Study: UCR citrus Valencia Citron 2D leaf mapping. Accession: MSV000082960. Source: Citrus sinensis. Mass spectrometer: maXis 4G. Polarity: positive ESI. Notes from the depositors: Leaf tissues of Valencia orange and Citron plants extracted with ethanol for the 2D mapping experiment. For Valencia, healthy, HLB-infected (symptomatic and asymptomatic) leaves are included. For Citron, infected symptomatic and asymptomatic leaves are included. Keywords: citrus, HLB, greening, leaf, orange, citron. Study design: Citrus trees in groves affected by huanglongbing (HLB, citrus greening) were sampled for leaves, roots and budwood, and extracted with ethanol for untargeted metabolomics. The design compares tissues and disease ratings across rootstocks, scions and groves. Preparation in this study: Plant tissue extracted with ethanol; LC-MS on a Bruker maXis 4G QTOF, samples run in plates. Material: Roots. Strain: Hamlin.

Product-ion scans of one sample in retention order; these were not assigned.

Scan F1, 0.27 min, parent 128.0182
mz:128.019 ab:100
mz:99.044 ab:32
mz:109.027 ab:30
mz:98.983 ab:27
mz:81.035 ab:25
mz:82.015 ab:19
mz:86.985 ab:15
mz:110.009 ab:15
mz:121.991 ab:15
mz:84.079 ab:14
mz:104.970 ab:13
mz:119.031 ab:12
mz:100.023 ab:12
mz:112.005 ab:11
mz:123.015 ab:9

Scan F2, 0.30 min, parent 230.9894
mz:230.988 ab:100
mz:229.155 ab:92
mz:186.103 ab:71
mz:127.032 ab:67
mz:142.088 ab:41
mz:188.044 ab:33
mz:209.048 ab:25
mz:212.009 ab:25
mz:140.984 ab:23
mz:158.007 ab:23
mz:176.034 ab:22
mz:116.065 ab:22
mz:221.012 ab:22
mz:218.800 ab:20
mz:213.084 ab:19
mz:170.048 ab:17
mz:113.965 ab:16
mz:229.076 ab:16

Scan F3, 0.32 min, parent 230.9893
mz:229.082 ab:100
mz:230.988 ab:99
mz:127.033 ab:80
mz:209.051 ab:55
mz:213.055 ab:50
mz:186.107 ab:47
mz:229.158 ab:42
mz:143.024 ab:41
mz:188.042 ab:41
mz:170.055 ab:40
mz:213.125 ab:36
mz:176.039 ab:36
mz:142.081 ab:34
mz:131.971 ab:33
mz:187.039 ab:33
mz:154.067 ab:31
mz:221.015 ab:31
mz:185.058 ab:30

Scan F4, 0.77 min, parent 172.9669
mz:84.961 ab:100
mz:150.015 ab:65
mz:102.970 ab:40
mz:125.929 ab:31
mz:96.997 ab:28
mz:125.991 ab:27
mz:146.958 ab:26
mz:143.998 ab:23
mz:128.018 ab:21
mz:157.972 ab:21
mz:164.956 ab:21
mz:131.996 ab:19
mz:142.943 ab:17
mz:159.968 ab:17
mz:130.018 ab:16

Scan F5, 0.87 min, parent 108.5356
mz:98.511 ab:100
mz:96.009 ab:22
mz:87.003 ab:16
mz:98.682 ab:16
mz:105.016 ab:14
mz:98.742 ab:5

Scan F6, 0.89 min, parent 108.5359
mz:86.003 ab:100
mz:105.016 ab:93
mz:95.012 ab:60
mz:98.991 ab:53
mz:86.995 ab:47

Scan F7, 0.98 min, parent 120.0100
mz:120.010 ab:100
mz:78.983 ab:23
mz:115.002 ab:13
mz:96.991 ab:9
mz:102.062 ab:8
mz:96.955 ab:6

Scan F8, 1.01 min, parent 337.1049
mz:337.107 ab:100
mz:319.902 ab:8
mz:165.053 ab:7
mz:298.770 ab:7
mz:250.820 ab:7
mz:274.881 ab:7
mz:227.978 ab:6
mz:251.018 ab:6
mz:314.309 ab:6
mz:300.099 ab:5
mz:242.875 ab:5
mz:289.085 ab:5
mz:245.029 ab:4
mz:291.075 ab:4
mz:331.187 ab:4
mz:217.044 ab:4
mz:263.905 ab:4
mz:311.117 ab:4

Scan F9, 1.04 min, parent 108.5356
mz:87.005 ab:100
mz:106.034 ab:30
mz:87.048 ab:27
mz:96.000 ab:16

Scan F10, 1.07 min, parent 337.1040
mz:337.107 ab:100
mz:284.849 ab:8
mz:276.924 ab:7
mz:119.046 ab:6
mz:292.909 ab:6
mz:85.030 ab:6
mz:176.073 ab:6
mz:250.066 ab:5
mz:145.101 ab:5
mz:159.039 ab:5
mz:174.049 ab:5
mz:302.860 ab:5
mz:294.925 ab:4
mz:243.967 ab:4
mz:266.957 ab:4
mz:265.916 ab:4
mz:221.862 ab:4
mz:248.941 ab:4

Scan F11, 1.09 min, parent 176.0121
mz:158.013 ab:100
mz:156.973 ab:91
mz:133.041 ab:89
mz:133.980 ab:71
mz:157.998 ab:69
mz:134.943 ab:66
mz:141.021 ab:66
mz:166.985 ab:63
mz:145.007 ab:49
mz:158.959 ab:46
mz:170.962 ab:43
mz:145.864 ab:40
mz:169.973 ab:40

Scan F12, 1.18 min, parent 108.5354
mz:87.002 ab:100
mz:96.010 ab:83
mz:77.002 ab:43
mz:96.996 ab:38
mz:105.008 ab:38
mz:95.011 ab:17

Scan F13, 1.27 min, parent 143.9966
mz:122.017 ab:100
mz:133.977 ab:98
mz:84.956 ab:86
mz:118.062 ab:73
mz:126.046 ab:46
mz:114.962 ab:43
mz:131.957 ab:41
mz:120.020 ab:38
mz:143.994 ab:36

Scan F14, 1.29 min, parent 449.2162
mz:449.214 ab:100
mz:286.150 ab:25
mz:181.096 ab:10
mz:209.093 ab:7
mz:116.090 ab:5
mz:143.034 ab:4
mz:251.119 ab:4
mz:268.131 ab:4
mz:147.041 ab:4
mz:192.036 ab:4
mz:320.998 ab:4
mz:165.054 ab:4
mz:218.090 ab:4
mz:255.047 ab:4
mz:367.001 ab:4
mz:400.075 ab:4
mz:409.060 ab:4
mz:432.195 ab:4

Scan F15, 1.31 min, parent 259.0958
mz:259.095 ab:100
mz:147.043 ab:35
mz:229.049 ab:25
mz:189.055 ab:11
mz:227.065 ab:7
mz:86.097 ab:7
mz:243.063 ab:7
mz:132.100 ab:7
mz:205.050 ab:6
mz:217.052 ab:6
mz:201.057 ab:5
mz:230.051 ab:5
mz:244.077 ab:4
mz:231.109 ab:4
mz:228.036 ab:4
mz:213.050 ab:4
mz:84.043 ab:4
mz:98.974 ab:4

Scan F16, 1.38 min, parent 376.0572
mz:147.044 ab:100
mz:233.025 ab:20
mz:169.028 ab:9
mz:148.048 ab:9
mz:146.995 ab:4
mz:158.017 ab:4
mz:307.055 ab:3
mz:120.007 ab:3
mz:119.049 ab:3
mz:195.029 ab:3
mz:167.109 ab:3

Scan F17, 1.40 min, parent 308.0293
mz:306.135 ab:100
mz:188.072 ab:27
mz:218.076 ab:21
mz:246.095 ab:19
mz:270.116 ab:19
mz:286.042 ab:18
mz:288.138 ab:17
mz:260.130 ab:17
mz:268.020 ab:16
mz:216.113 ab:14
mz:145.959 ab:14
mz:274.010 ab:14
mz:288.115 ab:14
mz:190.946 ab:13
mz:228.048 ab:13
mz:105.032 ab:12
mz:142.083 ab:12
mz:168.977 ab:12

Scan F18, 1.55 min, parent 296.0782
mz:163.039 ab:100
mz:273.063 ab:83
mz:291.036 ab:12
mz:164.042 ab:9
mz:237.029 ab:9
mz:264.054 ab:9
mz:255.053 ab:9
mz:273.030 ab:8
mz:203.020 ab:8
mz:282.073 ab:6
mz:200.034 ab:4
mz:219.016 ab:4
mz:285.071 ab:4
mz:161.011 ab:4
mz:119.046 ab:4
mz:143.002 ab:4
mz:191.025 ab:3
mz:170.026 ab:3

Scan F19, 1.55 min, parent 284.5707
mz:163.039 ab:100
mz:273.065 ab:42
mz:219.021 ab:16
mz:164.043 ab:15
mz:203.022 ab:15
mz:237.029 ab:12
mz:274.060 ab:9
mz:161.016 ab:8
mz:185.010 ab:7
mz:110.977 ab:7
mz:109.035 ab:7
mz:238.021 ab:7
mz:116.070 ab:6
mz:255.048 ab:6
mz:264.059 ab:6
mz:85.027 ab:6
mz:186.967 ab:6
mz:267.934 ab:6

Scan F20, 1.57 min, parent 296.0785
mz:273.062 ab:100
mz:163.038 ab:89
mz:237.026 ab:30
mz:105.033 ab:28
mz:264.060 ab:27
mz:201.004 ab:22
mz:219.016 ab:17
mz:110.973 ab:16
mz:272.981 ab:15
mz:203.020 ab:14
mz:285.073 ab:13
mz:128.987 ab:11
mz:158.996 ab:10
mz:200.034 ab:10
mz:225.041 ab:9
mz:246.048 ab:9
mz:171.025 ab:9
mz:177.009 ab:8

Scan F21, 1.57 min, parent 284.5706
mz:163.037 ab:100
mz:273.063 ab:37
mz:237.019 ab:12
mz:266.060 ab:11
mz:279.814 ab:11
mz:259.042 ab:11
mz:170.023 ab:10
mz:176.072 ab:10
mz:274.066 ab:10
mz:213.047 ab:10
mz:85.093 ab:10
mz:129.990 ab:10
mz:227.094 ab:10
mz:182.991 ab:9
mz:264.056 ab:9
mz:280.961 ab:9
mz:283.023 ab:9
mz:251.988 ab:8

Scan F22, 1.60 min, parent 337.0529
mz:337.052 ab:100
mz:135.083 ab:12
mz:294.920 ab:9
mz:133.048 ab:7
mz:335.158 ab:7
mz:105.034 ab:6
mz:135.024 ab:6
mz:312.933 ab:6
mz:322.870 ab:6
mz:330.935 ab:5
mz:79.017 ab:5
mz:191.074 ab:5
mz:201.070 ab:5
mz:290.031 ab:5
mz:314.932 ab:5
mz:145.064 ab:4
mz:147.112 ab:4
mz:278.101 ab:4

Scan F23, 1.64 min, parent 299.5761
mz:193.049 ab:100
mz:279.061 ab:74
mz:194.051 ab:21
mz:270.056 ab:18
mz:178.027 ab:16
mz:219.019 ab:14
mz:270.003 ab:14
mz:237.028 ab:12
mz:280.074 ab:11
mz:297.070 ab:11
mz:111.045 ab:10
mz:215.042 ab:9
mz:282.992 ab:9
mz:270.990 ab:8
mz:231.097 ab:7
mz:281.146 ab:7
mz:195.056 ab:6
mz:291.067 ab:6

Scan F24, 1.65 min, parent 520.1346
mz:193.049 ab:100
mz:520.134 ab:70
mz:355.102 ab:32
mz:194.054 ab:11
mz:215.033 ab:9
mz:501.158 ab:7
mz:331.099 ab:6
mz:356.107 ab:6
mz:85.027 ab:5
mz:219.016 ab:5
mz:178.024 ab:4
mz:411.060 ab:3

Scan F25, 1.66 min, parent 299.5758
mz:279.063 ab:100
mz:193.049 ab:93
mz:270.061 ab:14
mz:297.075 ab:14
mz:194.057 ab:13
mz:85.024 ab:11
mz:281.060 ab:10
mz:288.057 ab:10
mz:146.975 ab:10
mz:234.992 ab:9
mz:242.997 ab:9
mz:175.036 ab:8
mz:267.015 ab:7
mz:105.047 ab:7
mz:129.053 ab:7
mz:168.035 ab:7
mz:249.147 ab:7
mz:83.047 ab:7

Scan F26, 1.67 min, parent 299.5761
mz:279.063 ab:100
mz:193.051 ab:82
mz:280.068 ab:28
mz:163.041 ab:23
mz:206.033 ab:22
mz:174.968 ab:19
mz:200.980 ab:18
mz:271.920 ab:18
mz:176.023 ab:17
mz:257.306 ab:17
mz:296.985 ab:17
mz:194.054 ab:16
mz:293.057 ab:16
mz:205.982 ab:15
mz:230.882 ab:15
mz:234.003 ab:15
mz:269.108 ab:15
mz:144.878 ab:14

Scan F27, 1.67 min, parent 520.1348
mz:193.049 ab:100
mz:520.138 ab:37
mz:355.103 ab:36
mz:215.031 ab:18
mz:331.099 ab:16
mz:194.052 ab:12
mz:209.045 ab:8
mz:85.027 ab:7
mz:501.162 ab:7
mz:237.023 ab:6
mz:356.101 ab:6
mz:165.054 ab:5
mz:178.022 ab:5
mz:129.054 ab:5
mz:336.043 ab:4
mz:341.145 ab:4
mz:355.070 ab:4
mz:518.153 ab:4

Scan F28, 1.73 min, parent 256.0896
mz:246.111 ab:100
mz:217.051 ab:42
mz:229.046 ab:42
mz:177.003 ab:39
mz:227.074 ab:31
mz:85.029 ab:28
mz:191.937 ab:27
mz:246.090 ab:27
mz:252.946 ab:26
mz:230.961 ab:25
mz:189.052 ab:24
mz:227.113 ab:24
mz:119.991 ab:23
mz:137.128 ab:22
mz:245.963 ab:21
mz:223.023 ab:19
mz:245.310 ab:19
mz:129.071 ab:18

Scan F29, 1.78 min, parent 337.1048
mz:337.108 ab:100
mz:176.070 ab:16
mz:147.041 ab:13
mz:294.919 ab:9
mz:303.080 ab:4
mz:161.103 ab:4
mz:334.849 ab:4
mz:294.065 ab:4
mz:228.048 ab:4
mz:295.911 ab:4
mz:97.026 ab:4
mz:273.061 ab:4
mz:251.999 ab:3
mz:183.114 ab:3
mz:318.135 ab:3
mz:319.160 ab:3
mz:119.053 ab:3
mz:236.085 ab:3

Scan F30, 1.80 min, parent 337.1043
mz:337.104 ab:100
mz:147.046 ab:20
mz:176.072 ab:12
mz:335.119 ab:10
mz:295.045 ab:9
mz:232.068 ab:7
mz:277.072 ab:6
mz:121.030 ab:6
mz:190.081 ab:6
mz:221.076 ab:6
mz:230.092 ab:6
mz:158.061 ab:6
mz:151.040 ab:5
mz:159.097 ab:5
mz:197.003 ab:5
mz:213.055 ab:5
mz:294.055 ab:5
mz:294.970 ab:5
